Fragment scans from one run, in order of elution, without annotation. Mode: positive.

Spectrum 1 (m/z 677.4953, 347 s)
# above 30% of base peak
108.0815; 117.0871; 137.1033; 166.1251; 175.1311; 204.1512; 233.1751; 262.1938; 365.1361
# 10-30%
87.0390; 99.0758; 101.0926; 115.0700; 118.0912; 157.1203; 195.1502; 291.2179; 320.2398; 337.1043; 366.1434; 367.2645; 675.4467

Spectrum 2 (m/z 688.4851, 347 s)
# above 30% of base peak
81.0262; 117.0865; 157.0999; 175.1296; 186.1213; 215.1438; 233.1736; 244.1647; 273.1855; 302.2087; 331.2150; 389.2504; 447.2959; 505.3336; 563.3840; 621.4239; 685.4536
# 10-30%
99.0756; 564.3827; 622.4230; 679.4612; 685.5062

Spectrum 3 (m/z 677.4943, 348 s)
# above 30% of base peak
99.0758; 108.0817; 115.0713; 117.0876; 137.1043; 166.1259; 175.1312; 204.1526; 233.1729; 337.1056; 365.1374
# 10-30%
87.0390; 101.0922; 157.1190; 159.1367; 195.1455; 262.1978; 291.2168; 367.2727; 425.3103
# below 10%
176.1351; 366.1392

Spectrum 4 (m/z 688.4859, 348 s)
# above 30% of base peak
99.0763; 117.0863; 157.1011; 175.1304; 186.1232; 215.1445; 233.1730; 244.1632; 273.1870; 389.2542; 447.2931; 686.4488
# 10-30%
81.0260; 101.0935; 115.0716; 185.1158; 302.2082; 505.3354; 621.4202; 679.4662; 685.4601; 686.9518

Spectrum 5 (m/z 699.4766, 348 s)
# above 30% of base peak
699.4754
# below 10%
99.0752; 101.0925; 117.0875; 175.1312; 185.1133; 186.1230; 215.1458; 273.1884; 337.1005; 383.3594; 389.2597; 447.2896; 505.3436; 537.3690; 622.4241; 688.5057; 696.3860; 696.4780; 696.5648; 697.0034; 697.5074

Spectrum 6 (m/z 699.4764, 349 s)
# above 30% of base peak
699.4758
# below 10%
117.0878; 175.1299; 186.1229; 206.1375; 215.1458; 233.1729; 244.1658; 273.1831; 291.2159; 302.2059; 331.2236; 331.7391; 337.0998; 447.2933; 696.4525; 696.4833; 696.5582; 696.9956; 697.4171; 697.4995; 697.9576

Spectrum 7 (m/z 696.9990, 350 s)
# above 30% of base peak
81.0246; 87.0382; 99.0768; 115.0729; 117.0872; 175.1304; 186.1221; 215.1440; 233.1743; 244.1646; 693.4579; 694.4967; 695.4675; 696.9984
# 10-30%
101.0941; 157.1178; 159.1349; 185.1132; 273.1829; 302.7083; 331.2291; 693.5186

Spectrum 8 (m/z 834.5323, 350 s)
# above 30% of base peak
834.5316
# below 10%
87.0786; 89.0558; 99.0821; 117.0847; 133.0913; 251.2435; 265.1611; 332.2334; 365.1497; 374.2637; 375.2006; 429.2708; 502.1899; 670.5921; 746.9644; 797.5654; 830.6183; 831.5668; 832.0716; 832.5349; 832.5673

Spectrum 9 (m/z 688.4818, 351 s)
# above 30% of base peak
81.0257; 115.0716; 117.0880; 175.1338; 185.1142; 186.1236; 214.1356; 215.1434; 233.1743; 244.1659; 273.1878; 302.2090; 389.2506; 447.2979; 563.3741; 684.9573; 685.4496
# 10-30%
157.1179; 503.3196; 621.4197; 685.4907; 686.4590

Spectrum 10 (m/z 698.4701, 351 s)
# above 30% of base peak
698.4658
# 10-30%
117.0862
# below 10%
133.0864; 244.1644; 272.1821; 273.1830; 283.0060; 302.1975; 337.1043; 353.1998; 563.3777; 680.4762; 695.3978; 695.4764; 695.5208; 695.6003; 696.0047; 696.3977; 696.4802; 696.5195; 696.5834; 696.7065

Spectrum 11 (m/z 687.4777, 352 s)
# above 30% of base peak
684.4520; 684.9559; 685.4508
# 10-30%
115.0697; 117.0876; 185.1157; 186.1248; 214.1356; 215.1421; 295.0089; 685.9551
# below 10%
156.0915; 175.1284; 249.0039; 313.0215; 387.2379; 425.1432; 445.2776; 447.2961; 503.3117; 561.3574; 621.4089

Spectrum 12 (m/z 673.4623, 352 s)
# above 30% of base peak
87.0397; 117.0881; 200.1202; 287.1834; 365.1382; 670.4651; 671.4726
# 10-30%
81.0277; 88.0462; 108.0813; 159.1349; 175.1302; 186.1231; 203.1238; 229.1447; 233.1717; 235.1584; 244.1639; 261.1680; 262.1860; 337.1089; 417.2517

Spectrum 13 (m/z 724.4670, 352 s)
# above 30% of base peak
724.4686
# 10-30%
117.0855; 175.1307; 722.4936
# below 10%
99.0779; 108.0819; 115.0700; 133.0835; 137.0974; 160.1350; 166.1210; 177.1096; 195.1449; 207.1460; 221.1356; 224.1780; 233.1723; 265.1655; 291.2133; 337.1043; 721.4622; 721.9896

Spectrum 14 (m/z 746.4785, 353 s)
# above 30% of base peak
746.4801
# 10-30%
744.4981
# below 10%
87.0726; 89.0513; 99.0813; 133.0830; 175.1306; 177.1107; 217.1601; 232.1254; 291.2289; 302.2065; 429.3717; 439.3510; 505.3253; 672.9128; 743.5156; 743.5703; 743.8552; 743.9836; 744.8445; 744.8929

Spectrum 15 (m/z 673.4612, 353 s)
# above 30% of base peak
87.0397; 99.0752; 175.1293; 186.1238; 200.1198; 229.1403; 671.4790
# 10-30%
81.0295; 101.0909; 115.0712; 117.0859; 137.1029; 203.1270; 206.1395; 234.1766; 258.1639; 316.2090; 365.1331; 371.2455; 423.3689; 577.3738; 670.4828

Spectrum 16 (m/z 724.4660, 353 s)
# above 30% of base peak
724.4687
# 10-30%
117.0874; 175.1311; 337.1049; 721.9828
# below 10%
87.0386; 108.0842; 115.0712; 127.1474; 133.0797; 159.1403; 186.1215; 204.1498; 215.1410; 233.1705; 291.2339; 650.9036; 667.3278; 721.4614; 721.5098; 722.4753; 722.5179

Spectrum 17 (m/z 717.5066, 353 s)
# above 30% of base peak
117.0856; 157.1000; 175.1328; 186.1212; 215.1449; 233.1731; 244.1662; 389.2511; 715.4961; 715.5332; 717.5129
# 10-30%
99.0760; 115.0738; 177.1098; 273.1907; 291.2151; 302.2071; 302.7130; 360.2507; 447.2936; 563.3808; 679.4578

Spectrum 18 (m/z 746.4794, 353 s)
# above 30% of base peak
744.8453; 746.4781
# 10-30%
743.9983
# below 10%
133.0839; 159.1365; 175.1330; 177.1104; 186.1239; 207.1452; 233.1817; 235.1499; 265.1621; 291.2314; 447.2882; 553.9106; 556.4222; 684.4435; 743.4632; 743.5161; 743.5690; 744.4619; 744.5121

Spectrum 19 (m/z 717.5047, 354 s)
# above 30% of base peak
117.0876; 175.1307; 186.1229; 215.1455; 244.1666; 273.1878; 447.2984; 715.5075
# 10-30%
81.0262; 99.0751; 101.0914; 108.0805; 115.0698; 157.1006; 157.1175; 233.1748; 389.2502; 505.3345; 563.3741; 621.4129; 679.4664; 717.5078

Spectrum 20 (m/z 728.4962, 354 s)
# above 30% of base peak
337.1045; 728.4953
# 10-30%
338.1070; 724.9672; 725.4705
# below 10%
108.0811; 115.0720; 117.0874; 137.1027; 175.1315; 186.1232; 207.1444; 215.1427; 233.1758; 413.2711; 447.2899; 505.3354; 621.4222; 724.4623; 725.5298; 725.9714; 726.5098

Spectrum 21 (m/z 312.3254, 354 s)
# above 30% of base peak
312.3250
# 10-30%
149.0576
# below 10%
125.1274; 133.9697; 135.0784; 137.0929; 142.0931; 154.1298; 156.1376; 158.1506; 159.1108; 172.9706; 173.0474; 175.1070; 183.1357; 208.9969; 212.9735; 230.8586; 293.2035; 295.2290; 302.6877; 310.2694

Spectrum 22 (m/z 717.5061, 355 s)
# above 30% of base peak
117.0877; 175.1317; 186.1226; 215.1438; 244.1646; 273.1857; 563.3763
# 10-30%
99.0759; 101.0921; 115.0700; 157.1206; 185.1143; 233.1734; 302.2106; 331.2192; 389.2586; 447.2975; 448.2945; 505.3371; 621.4181; 679.4597; 715.5339

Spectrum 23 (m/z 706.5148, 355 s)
# above 30% of base peak
108.0815; 117.0872; 137.1034; 166.1241; 175.1311; 204.1519; 233.1747; 291.2167; 365.1360; 702.9544; 703.4514
# 10-30%
87.0387; 99.0769; 101.0921; 115.0727; 157.1181; 224.1695; 262.1978; 337.1050; 425.3093; 702.4572; 703.9622

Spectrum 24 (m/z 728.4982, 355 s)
# above 30% of base peak
728.4971
# 10-30%
337.1035; 724.9652
# below 10%
108.0863; 117.0850; 157.1020; 175.1305; 244.1635; 273.1931; 302.7148; 338.1126; 389.2532; 447.2900; 505.3368; 563.3716; 679.4670; 724.4634; 725.4740; 725.9714; 726.0131; 726.4607; 726.5291

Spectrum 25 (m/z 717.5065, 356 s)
# above 30% of base peak
117.0861; 175.1322; 186.1225; 215.1438; 233.1741; 244.1657; 273.1863; 302.2075; 389.2526
# 10-30%
99.0762; 101.0921; 115.0714; 157.1029; 157.1156; 185.1137; 331.2283; 447.2903; 505.3351; 563.3758; 621.4143; 679.4588; 715.5362

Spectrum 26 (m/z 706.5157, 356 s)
# above 30% of base peak
108.0812; 117.0875; 137.1039; 166.1249; 175.1314; 195.1483; 204.1529; 233.1729; 262.1973; 702.9588; 703.4552
# 10-30%
87.0399; 99.0759; 101.0915; 115.0719; 157.1207; 176.1336; 291.2148; 365.1390; 541.4012; 702.4539; 703.9561

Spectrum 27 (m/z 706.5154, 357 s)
# above 30% of base peak
108.0821; 115.0719; 117.0872; 137.1035; 166.1266; 175.1310; 204.1537; 233.1741; 262.1963; 291.2165; 702.9578; 703.4587
# 10-30%
87.0391; 99.0753; 101.0915; 157.1195; 176.1346; 195.1469; 349.2574; 367.2701; 425.3118; 703.9583

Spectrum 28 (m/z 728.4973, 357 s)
# above 30% of base peak
728.4960
# below 10%
115.0707; 117.0886; 137.1040; 159.1368; 166.1232; 175.1314; 186.1258; 244.1672; 273.1891; 331.2148; 389.2552; 447.2945; 563.3722; 621.4136; 679.4669; 724.4620; 724.9696; 725.4641; 725.5474; 726.0179; 726.4833

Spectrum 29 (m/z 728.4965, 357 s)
# above 30% of base peak
728.4965
# below 10%
99.0762; 108.0828; 117.0868; 137.1037; 166.1245; 175.1311; 186.1226; 195.1447; 215.1446; 273.1845; 302.2077; 331.2252; 447.2895; 621.4117; 724.4614; 724.9659; 725.4673; 725.5159; 725.5604; 726.0158; 726.5200

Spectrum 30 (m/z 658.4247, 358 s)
# above 30% of base peak
658.4240
# 10-30%
467.3140; 655.9519
# below 10%
101.0925; 117.0901; 133.0885; 149.0639; 175.1328; 186.1221; 215.1420; 243.1590; 244.1707; 247.8309; 305.8786; 380.2455; 387.2550; 389.2444; 438.7983; 507.2883; 621.4049; 655.4837; 656.5148

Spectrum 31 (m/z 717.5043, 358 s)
# above 30% of base peak
99.0764; 115.0712; 117.0874; 157.1005; 175.1318; 185.1172; 186.1216; 214.1364; 215.1434; 233.1728; 244.1647; 273.1849; 302.2059; 389.2498; 447.2933; 505.3326; 563.3762; 621.4176; 679.4615; 713.4679; 713.9771; 714.4761

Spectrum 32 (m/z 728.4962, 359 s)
# above 30% of base peak
728.4959
# below 10%
81.0257; 108.0819; 117.0870; 157.1195; 175.1317; 186.1255; 215.1476; 235.1583; 447.2910; 505.3282; 563.3785; 564.3881; 621.4233; 724.4638; 724.9669; 725.5090; 725.5527; 726.0079; 726.4715; 726.5120; 726.9724

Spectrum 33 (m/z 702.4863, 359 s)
# above 30% of base peak
87.0387; 101.0917; 108.0818; 115.0723; 117.0877; 137.1040; 166.1271; 175.1311; 200.1215; 229.1429; 233.1765; 258.1625; 287.1854; 316.2047; 365.1399
# 10-30%
99.0754; 157.1220; 316.7062; 337.1016; 417.2494; 475.2945; 700.5125

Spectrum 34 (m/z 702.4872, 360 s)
# above 30% of base peak
87.0391; 99.0776; 108.0832; 115.0712; 117.0875; 157.1139; 175.1313; 200.1200; 229.1408; 233.1738; 258.1613; 262.1924; 287.1852; 316.2017; 365.1324; 447.3012; 533.3364; 699.5159
# 10-30%
203.1240; 359.2112; 476.2854; 700.5327

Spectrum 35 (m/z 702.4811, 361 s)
# above 30% of base peak
87.0392; 99.0741; 117.0902; 157.1190; 175.1316; 200.1187; 229.1414; 233.1789; 258.1623; 359.2053; 365.1424; 533.3333; 699.4983
# 10-30%
81.0268; 203.1263; 215.1407; 337.1033; 345.2235; 415.2381; 417.2378; 699.4489; 700.5450

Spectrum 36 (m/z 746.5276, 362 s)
# above 30% of base peak
117.0871; 175.1311; 186.1219; 215.1444; 233.1758; 244.1671; 273.1848; 447.2940; 563.3775; 744.8431
# 10-30%
81.0269; 157.1176; 159.1358; 291.2166; 302.2098; 331.2082; 389.2625; 505.3371; 621.4198; 679.4603; 743.5460; 746.5299

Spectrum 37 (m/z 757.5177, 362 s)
# above 30% of base peak
757.5164
# below 10%
99.0746; 175.1315; 186.1237; 233.1729; 235.1574; 267.1749; 337.0957; 457.3086; 753.4839; 753.5547; 753.9847; 754.0274; 754.4504; 754.5102; 754.5504; 755.0403; 755.1835; 755.5052; 755.5608; 755.6181; 755.7437

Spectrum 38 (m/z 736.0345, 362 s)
# above 30% of base peak
108.0820; 115.0724; 117.0866; 137.1030; 175.1300; 204.1528; 233.1759; 733.5388
# 10-30%
99.0767; 157.1174; 166.1276; 195.1461; 262.1963; 291.2166; 292.2223; 337.1015; 732.4786; 732.5589
# below 10%
159.1347; 320.2356; 438.2838; 525.3487

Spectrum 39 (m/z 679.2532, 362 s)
# above 30% of base peak
337.1043; 365.1364
# 10-30%
338.1087; 366.1381; 677.4621
# below 10%
117.0862; 367.1410

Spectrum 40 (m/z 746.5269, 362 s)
# above 30% of base peak
117.0874; 157.1006; 157.1197; 175.1315; 186.1227; 215.1439; 233.1739; 244.1649; 273.1864; 302.2093; 389.2537; 447.2943; 621.4156; 744.8412
# 10-30%
81.0246; 101.0896; 115.0722; 159.1354; 331.2284; 505.3354; 563.3788; 679.4622

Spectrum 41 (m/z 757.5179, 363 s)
# above 30% of base peak
757.5175
# below 10%
101.0929; 117.0874; 159.1366; 175.1329; 186.1274; 233.1785; 235.1569; 244.1638; 331.2362; 446.2361; 563.3878; 737.5118; 738.5117; 753.4873; 754.5272; 754.5902; 754.8361; 755.0332; 755.4193; 755.5469; 755.6376

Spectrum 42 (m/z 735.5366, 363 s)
# above 30% of base peak
108.0813; 117.0871; 137.1033; 166.1258; 175.1300; 204.1519; 233.1735; 262.1941; 291.2180
# 10-30%
87.0388; 99.0758; 101.0902; 115.0717; 157.1186; 234.1776; 349.2579; 367.2720; 409.2674; 438.7925; 483.3582; 733.4724; 733.5157

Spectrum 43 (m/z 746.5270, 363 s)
# above 30% of base peak
99.0766; 101.0913; 115.0708; 117.0869; 157.1012; 175.1315; 186.1230; 215.1431; 233.1749; 244.1641; 273.1850; 302.2060; 389.2503; 447.2955; 505.3350; 563.3771; 744.8477
# 10-30%
81.0258; 206.1382; 331.2209; 360.2544; 621.4171

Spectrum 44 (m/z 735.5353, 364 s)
# above 30% of base peak
108.0820; 115.0718; 117.0872; 137.1044; 157.1221; 166.1270; 175.1319; 204.1519; 233.1747; 262.1945; 291.2164
# 10-30%
87.0390; 99.0755; 101.0920; 195.1476; 234.1749; 349.2559; 367.2700; 407.2976; 425.3107; 483.3524; 541.3910

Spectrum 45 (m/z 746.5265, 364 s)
# above 30% of base peak
99.0757; 115.0716; 117.0876; 175.1313; 186.1217; 215.1435; 233.1738; 244.1653; 273.1848; 302.2083; 331.2246; 447.2951; 744.8430
# 10-30%
101.0920; 157.1019; 185.1151; 243.1572; 389.2531; 505.3362; 563.3749; 621.4184; 679.4655

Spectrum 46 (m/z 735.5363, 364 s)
# above 30% of base peak
99.0760; 108.0822; 115.0718; 117.0873; 137.1031; 166.1249; 175.1315; 204.1526; 233.1732; 262.1937; 291.2146
# 10-30%
87.0393; 157.1195; 176.1338; 195.1464; 425.3093
# below 10%
79.0582; 101.0930; 320.2361; 349.2600; 367.2691; 467.3118

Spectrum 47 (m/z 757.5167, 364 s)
# above 30% of base peak
757.5166
# below 10%
81.0284; 117.0887; 157.1199; 175.1336; 186.1253; 215.1464; 244.1661; 273.1877; 389.2602; 447.2905; 505.3402; 563.3707; 679.4666; 746.5259; 753.4583; 754.4953; 754.9901; 755.0428; 755.1849; 755.5363; 755.7491

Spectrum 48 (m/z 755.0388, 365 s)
# above 30% of base peak
117.0891; 157.0999; 186.1224; 244.1688; 302.2065; 302.7160; 331.2213; 563.3763; 621.4156; 753.4976; 755.0375
# 10-30%
175.1307; 185.1140; 291.2197; 337.1057; 389.2661; 457.3153; 505.3574; 561.3713; 737.4991; 747.0149; 751.5275

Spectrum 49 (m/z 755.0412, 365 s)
# above 30% of base peak
117.0861; 186.1213; 753.4918; 755.0389
# 10-30%
101.0947; 157.1023; 159.1377; 175.1285; 215.1483; 233.1722; 244.1629; 273.1847; 302.7113; 337.1055; 447.2993; 505.3289; 563.3819; 621.4235; 679.4555; 737.5041; 752.5016; 753.5272

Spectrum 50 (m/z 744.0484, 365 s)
# above 30% of base peak
99.0767; 117.0875; 157.1009; 175.1308; 186.1225; 215.1445; 233.1739; 244.1662; 273.1865; 302.2065; 389.2504; 447.2921; 505.3334; 563.3768; 621.4180; 679.4568; 742.4937
# 10-30%
81.0261; 115.0707; 243.1558; 331.2220; 737.5015

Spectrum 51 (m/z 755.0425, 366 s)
# above 30% of base peak
115.0693; 117.0884; 175.1311; 186.1214; 233.1719; 244.1671; 273.1853; 302.2024; 337.1030; 505.3392; 563.3834; 621.4149; 753.5049; 755.0394
# 10-30%
102.0970; 159.1363; 206.1395; 215.1419; 291.2328; 447.2867; 719.5192; 752.5639

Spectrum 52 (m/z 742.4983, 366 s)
# above 30% of base peak
117.0880; 157.1022; 175.1308; 186.1227; 215.1426; 273.1848; 389.2482; 447.2915; 563.3786; 742.4955
# 10-30%
99.0770; 115.0718; 185.1148; 214.1361; 233.1761; 244.1643; 302.2087; 445.2746; 505.3321; 621.4189; 679.4608; 739.5624

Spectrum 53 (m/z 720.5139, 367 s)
# above 30% of base peak
87.0395; 99.0761; 117.0875; 137.1039; 166.1269; 175.1313; 233.1741
# 10-30%
101.0919; 108.0821; 115.0711; 173.1127; 195.1440; 204.1559; 215.1586; 262.1964; 291.2151; 309.2290; 367.2639; 483.3507; 599.4324; 717.5449; 718.5500

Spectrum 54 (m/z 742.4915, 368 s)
# above 30% of base peak
742.4955
# 10-30%
117.0875; 175.1285; 186.1216; 331.2291; 429.3720; 621.4168; 739.5739
# below 10%
101.0932; 115.0722; 159.1353; 185.1168; 214.1366; 233.1774; 291.2157; 302.2062; 389.2541; 505.3364; 563.3835; 679.4555; 740.0127; 740.5164

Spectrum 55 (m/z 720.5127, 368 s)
# above 30% of base peak
115.0709; 117.0878; 175.1309; 233.1754
# 10-30%
87.0389; 99.0756; 108.0822; 137.1039; 157.1197; 166.1263; 195.1463; 204.1534; 262.1932; 291.2161; 349.2553; 717.4937; 717.5453
# below 10%
159.1375; 217.1828; 320.2392; 367.2728; 599.4342

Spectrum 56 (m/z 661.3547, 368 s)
# above 30% of base peak
661.3561
# 10-30%
659.4466
# below 10%
99.0764; 99.1137; 102.0559; 117.0868; 118.0893; 133.0902; 157.1215; 175.1340; 177.1139; 195.1474; 207.1356; 234.1804; 331.2089; 337.1031; 383.3690; 438.2815; 495.2674; 496.3268; 581.4673; 658.5016

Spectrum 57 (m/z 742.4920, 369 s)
# above 30% of base peak
742.4934
# 10-30%
117.0863; 186.1224; 233.1728; 739.5657
# below 10%
137.1043; 157.1038; 185.1183; 215.1440; 302.2091; 331.2065; 389.2553; 505.3384; 621.4161; 679.4609; 719.9989; 737.5012; 738.5012; 740.0147; 740.1677; 740.5012; 740.5627

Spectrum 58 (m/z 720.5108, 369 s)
# above 30% of base peak
87.0394; 108.0853; 117.0878; 159.1371; 166.1254; 175.1329; 233.1745
# 10-30%
99.0777; 118.0900; 137.1039; 157.1174; 176.1350; 195.1448; 231.1579; 262.1929; 291.2175; 349.2582; 717.5433; 718.4981
# below 10%
204.1522; 421.3411; 718.3200

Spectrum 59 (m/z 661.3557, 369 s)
# above 30% of base peak
661.3556
# 10-30%
117.0885; 337.1093; 659.4808
# below 10%
108.0835; 115.0691; 123.1154; 175.1282; 186.1228; 233.1721; 307.9547; 316.2265; 350.2588; 366.1495; 405.2712; 409.2959; 413.2810; 429.3839; 581.4749; 657.4899; 658.3508; 658.4719

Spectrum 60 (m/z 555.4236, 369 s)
# above 30% of base peak
555.4215
# 10-30%
552.6549; 553.4330
# below 10%
250.2215; 265.1759; 278.2211; 278.9409; 280.2698; 281.2766; 285.2358; 296.2265; 297.2667; 315.1062; 327.2006; 416.3505; 481.2333; 481.7717; 503.2412; 551.8630; 553.1668; 553.3806; 553.6307

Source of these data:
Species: Homo sapiens
Mass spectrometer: maXis
Study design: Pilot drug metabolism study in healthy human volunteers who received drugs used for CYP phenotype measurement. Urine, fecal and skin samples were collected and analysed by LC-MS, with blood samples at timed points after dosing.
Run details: material: skin; clinical group: healthy
Study: DrugMetabolism
Repository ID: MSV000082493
